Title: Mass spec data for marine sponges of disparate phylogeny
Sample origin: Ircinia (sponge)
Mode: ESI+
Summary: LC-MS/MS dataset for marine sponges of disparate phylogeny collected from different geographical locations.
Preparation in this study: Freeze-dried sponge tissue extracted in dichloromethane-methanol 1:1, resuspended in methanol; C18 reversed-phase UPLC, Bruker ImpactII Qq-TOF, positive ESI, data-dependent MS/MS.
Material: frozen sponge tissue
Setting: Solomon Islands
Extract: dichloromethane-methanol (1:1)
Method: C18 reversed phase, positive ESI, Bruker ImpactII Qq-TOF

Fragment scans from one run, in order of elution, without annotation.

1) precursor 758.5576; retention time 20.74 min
184.0735   100.0
758.5540   9.0
185.0772   5.9

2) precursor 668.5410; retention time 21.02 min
395.2825   100.0
380.2592   57.1
396.2877   45.7
668.5404   24.5
381.2629   16.5
364.2643   14.7
397.2913   8.8
484.3585   7.0
636.5156   5.9

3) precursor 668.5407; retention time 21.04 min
395.2823   100.0
380.2589   64.6
396.2873   44.0
668.5408   24.3
381.2626   17.6
364.2642   14.2
397.2908   7.8
484.3584   7.3
636.5154   6.6

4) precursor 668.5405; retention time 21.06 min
395.2826   100.0
380.2591   62.2
396.2876   44.5
668.5419   23.0
381.2625   17.0
364.2641   14.0
397.2914   8.2
636.5140   6.6
484.3593   6.1

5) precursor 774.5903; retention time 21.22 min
184.0737   100.0
774.5897   29.7
514.3329   7.3
185.0766   4.6

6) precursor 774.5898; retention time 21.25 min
184.0733   100.0
774.5915   25.0
185.0773   6.8
102.1278   4.7
514.3345   4.5

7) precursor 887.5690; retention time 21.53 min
591.2601   100.0
887.5682   70.2
609.2701   44.8
592.2641   40.3
531.2391   24.4
549.2489   19.4
559.2341   17.1
610.2746   16.1
608.2632   15.5
532.2434   10.2
593.2671   8.1
560.2384   6.7
548.2430   6.2
550.2531   5.3

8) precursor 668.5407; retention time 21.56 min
395.2820   100.0
380.2586   54.1
396.2874   46.8
668.5403   20.8
381.2625   14.1
364.2636   12.5
397.2910   8.2

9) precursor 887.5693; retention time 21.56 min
591.2607   100.0
887.5684   86.2
609.2705   45.1
592.2640   40.1
531.2397   20.7
610.2744   17.4
549.2501   17.0
559.2349   16.0
608.2643   15.2
532.2436   8.5
593.2663   8.1
548.2420   7.5
550.2546   5.6
560.2377   5.3

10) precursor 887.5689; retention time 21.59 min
591.2610   100.0
887.5687   62.7
609.2708   44.8
592.2645   36.1
531.2395   22.1
549.2498   17.4
559.2342   17.0
608.2646   16.0
610.2752   16.0
532.2432   8.3
593.2678   7.8
548.2422   7.3
550.2534   6.4
560.2385   6.1

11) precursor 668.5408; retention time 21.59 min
395.2821   100.0
380.2585   55.7
396.2878   43.3
668.5408   19.1
381.2620   14.6
364.2635   10.7
397.2916   8.3
148.0035   4.3

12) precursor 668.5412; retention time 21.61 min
395.2819   100.0
380.2583   59.5
396.2870   40.3
668.5408   19.0
381.2625   16.2
364.2637   13.2
148.0036   9.6
397.2915   7.5
